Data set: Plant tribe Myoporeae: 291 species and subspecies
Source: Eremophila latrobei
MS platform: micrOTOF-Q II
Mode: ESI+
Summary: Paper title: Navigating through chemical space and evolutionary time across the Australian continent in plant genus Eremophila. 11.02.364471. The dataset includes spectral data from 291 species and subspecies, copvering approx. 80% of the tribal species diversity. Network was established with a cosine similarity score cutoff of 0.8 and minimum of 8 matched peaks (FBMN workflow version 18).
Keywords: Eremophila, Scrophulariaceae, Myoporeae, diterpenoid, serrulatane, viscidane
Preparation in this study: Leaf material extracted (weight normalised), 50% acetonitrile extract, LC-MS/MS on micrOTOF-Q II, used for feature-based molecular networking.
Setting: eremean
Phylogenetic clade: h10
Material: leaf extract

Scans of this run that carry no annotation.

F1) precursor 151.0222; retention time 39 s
strong (>30%): 66.0189 68.9817 110.0087
medium (5-30%): 69.9836 70.9801 82.0141 86.9937 96.9888 111.0107 128.0200

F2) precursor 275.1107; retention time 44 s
strong (>30%): 95.0609 112.0874 113.0714
medium (5-30%): 84.9597 96.0625 177.0189 214.9139
weak (<5%): 190.1612

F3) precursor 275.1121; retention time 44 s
strong (>30%): 95.0613 112.0858 113.0714
medium (5-30%): 68.0483 85.0313 114.0747
weak (<5%): 83.0596 124.0227 160.0178

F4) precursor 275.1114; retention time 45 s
strong (>30%): 95.0620 113.0706
medium (5-30%): 68.0507 112.0873
weak (<5%): 61.0289 85.0298 96.0623 98.9699

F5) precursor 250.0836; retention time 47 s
strong (>30%): 97.0285
medium (5-30%): 83.0021 136.0630 137.0649 143.0298
weak (<5%): 98.0310 101.0082

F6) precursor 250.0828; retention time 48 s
strong (>30%): 97.0284 136.0605
medium (5-30%): 69.0341 83.0003 98.0349 162.0761 167.9551
weak (<5%): 152.0972 205.0520

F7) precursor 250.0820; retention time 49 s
strong (>30%): 97.0274 136.0618
medium (5-30%): 98.0343 162.0764
weak (<5%): 69.0345 101.0113 145.0487 202.0793 234.1325

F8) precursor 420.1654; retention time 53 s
strong (>30%): 112.0872 258.1241
medium (5-30%): 95.0613 138.0673 147.0433 259.1268
weak (<5%): 240.1150

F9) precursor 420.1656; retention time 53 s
strong (>30%): 112.0872 258.1242
medium (5-30%): 95.0596 147.0443 259.1263
weak (<5%): 113.0903 138.0681 240.1135

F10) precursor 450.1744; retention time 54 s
strong (>30%): 112.0857 177.0549 288.1347
medium (5-30%): 95.0606 274.1429 289.1359
weak (<5%): 113.0880 138.0677 178.0540 290.1511

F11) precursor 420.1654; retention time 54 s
strong (>30%): 112.0867 258.1238
medium (5-30%): 95.0605 147.0439 259.1261
weak (<5%): 113.0894 138.0659 240.1120

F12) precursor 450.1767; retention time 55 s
strong (>30%): 112.0876 177.0547 288.1345
medium (5-30%): 95.0607 138.0674 289.1360
weak (<5%): 113.0903 178.0567 274.1431

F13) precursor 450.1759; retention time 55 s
strong (>30%): 112.0867 177.0550 288.1353
medium (5-30%): 138.0654 289.1368
weak (<5%): 95.0593 113.0911 178.0593 274.1375

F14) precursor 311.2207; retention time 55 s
strong (>30%): 110.0964 194.1545 196.1696
medium (5-30%): 70.0621 72.0808 97.0691 98.0957 124.1106 176.1448 195.1576

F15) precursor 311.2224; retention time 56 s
strong (>30%): 110.0966 176.1425 194.1553 196.1687
medium (5-30%): 70.0649 72.0805 97.0647 98.0972 111.0977 195.1574

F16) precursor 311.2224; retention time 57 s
strong (>30%): 110.0960 176.1438 194.1560 196.1677
medium (5-30%): 70.0644 72.0791 97.0635 98.0968 105.0682 195.1584

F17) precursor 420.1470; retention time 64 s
strong (>30%): 112.0868 258.1242
medium (5-30%): 95.0602 147.0444 259.1279
weak (<5%): 113.0885 138.0638 274.1416

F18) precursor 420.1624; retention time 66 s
strong (>30%): 112.0866 258.1238
medium (5-30%): 95.0597 147.0442 259.1300
weak (<5%): 113.0898 138.0657

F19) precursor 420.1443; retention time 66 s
strong (>30%): 112.0871 258.1234
medium (5-30%): 95.0611 147.0442 259.1272
weak (<5%): 113.0909 240.1123

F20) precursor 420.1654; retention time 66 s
strong (>30%): 112.0871 258.1242
medium (5-30%): 95.0610 147.0439 259.1264
weak (<5%): 113.0894 240.1168

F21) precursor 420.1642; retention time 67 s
strong (>30%): 112.0874 258.1236
medium (5-30%): 95.0606 147.0446 259.1267
weak (<5%): 138.0659

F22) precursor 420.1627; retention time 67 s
strong (>30%): 112.0866 258.1238
medium (5-30%): 95.0610 147.0444 259.1278
weak (<5%): 138.0671 240.1119

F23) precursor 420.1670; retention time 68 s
strong (>30%): 112.0874 258.1241
medium (5-30%): 95.0610 147.0439 259.1267
weak (<5%): 138.0665 240.1149

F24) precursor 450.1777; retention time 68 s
strong (>30%): 112.0871 177.0531 288.1326
medium (5-30%): 95.0612 134.0748 138.0656 178.0540 270.1235 274.1437 289.1382

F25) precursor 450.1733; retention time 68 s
strong (>30%): 112.0874 177.0526 288.1339
medium (5-30%): 134.0805 138.0671 178.0512 274.1349 275.1401 289.1350 290.1487

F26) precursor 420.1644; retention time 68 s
strong (>30%): 112.0868 258.1235
medium (5-30%): 95.0603 147.0443 259.1254
weak (<5%): 138.0654 240.1120

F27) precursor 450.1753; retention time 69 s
strong (>30%): 112.0871 177.0559 288.1369
medium (5-30%): 95.0626 134.0804 178.0557 274.1397 289.1381 290.1438
weak (<5%): 275.1342

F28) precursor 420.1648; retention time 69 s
strong (>30%): 112.0871 258.1242
medium (5-30%): 95.0605 147.0440 259.1264
weak (<5%): 138.0661 240.1147

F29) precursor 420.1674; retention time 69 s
strong (>30%): 112.0870 258.1240
medium (5-30%): 95.0607 147.0440 259.1268
weak (<5%): 138.0660 148.0463 240.1133

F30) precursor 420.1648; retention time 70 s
strong (>30%): 112.0872 258.1243
medium (5-30%): 95.0607 147.0441 259.1274
weak (<5%): 138.0667 240.1138
